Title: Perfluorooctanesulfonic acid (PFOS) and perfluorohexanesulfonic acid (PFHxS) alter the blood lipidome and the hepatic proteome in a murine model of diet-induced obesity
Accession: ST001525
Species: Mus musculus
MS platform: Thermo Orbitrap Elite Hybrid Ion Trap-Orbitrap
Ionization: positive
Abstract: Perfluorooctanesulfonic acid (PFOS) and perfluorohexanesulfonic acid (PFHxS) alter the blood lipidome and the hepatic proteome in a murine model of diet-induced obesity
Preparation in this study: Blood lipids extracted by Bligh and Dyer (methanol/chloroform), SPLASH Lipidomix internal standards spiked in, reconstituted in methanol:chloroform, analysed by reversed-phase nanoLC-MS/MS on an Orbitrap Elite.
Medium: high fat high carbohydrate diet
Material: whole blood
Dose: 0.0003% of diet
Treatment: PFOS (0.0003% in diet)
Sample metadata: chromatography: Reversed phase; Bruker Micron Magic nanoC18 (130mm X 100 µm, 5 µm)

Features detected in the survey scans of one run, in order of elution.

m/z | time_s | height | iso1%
610.183 | 12 | 9.4e3 | -
479.278 | 21 | 2.0e4 | -
451.215 | 21 | 1.5e4 | -
495.241 | 21 | 1.1e4 | -
385.147 | 25 | 2.2e4 | -
409.184 | 25 | 2.1e4 | -
435.220 | 25 | 2.0e4 | -
367.136 | 25 | 1.9e4 | -
425.178 | 25 | 1.6e4 | -
439.194 | 25 | 1.5e4 | -
415.193 | 25 | 1.4e4 | -
371.168 | 25 | 1.4e4 | -
399.163 | 25 | 1.4e4 | -
403.194 | 25 | 1.3e4 | -
407.168 | 25 | 1.1e4 | -
413.178 | 25 | 1.0e4 | -
393.152 | 25 | 9.4e3 | -
520.333 | 34 | 2.2e4 | -
379.122 | 34 | 2.2e4 | -
439.230 | 34 | 2.1e4 | -
387.199 | 34 | 2.1e4 | -
357.188 | 34 | 2.0e4 | -
421.183 | 34 | 1.5e4 | -
391.194 | 156 | 8.2e3 | -
363.023 | 156 | 8.0e3 | -
479.246 | 156 | 7.8e3 | -
584.355 | 156 | 6.3e3 | -
407.203 | 156 | 5.0e3 | -
379.193 | 156 | 4.9e3 | -
567.799 | 156 | 4.8e3 | -
390.961 | 160 | 1.5e4 | -
407.189 | 160 | 1.0e4 | -
451.215 | 160 | 7.3e3 | -
399.198 | 160 | 5.6e3 | -
390.181 | 160 | 4.9e3 | -
364.879 | 160 | 3.8e3 | -
363.162 | 165 | 1.8e4 | -
414.270 | 165 | 1.2e4 | -
391.016 | 165 | 1.0e4 | -
376.945 | 165 | 9.4e3 | -
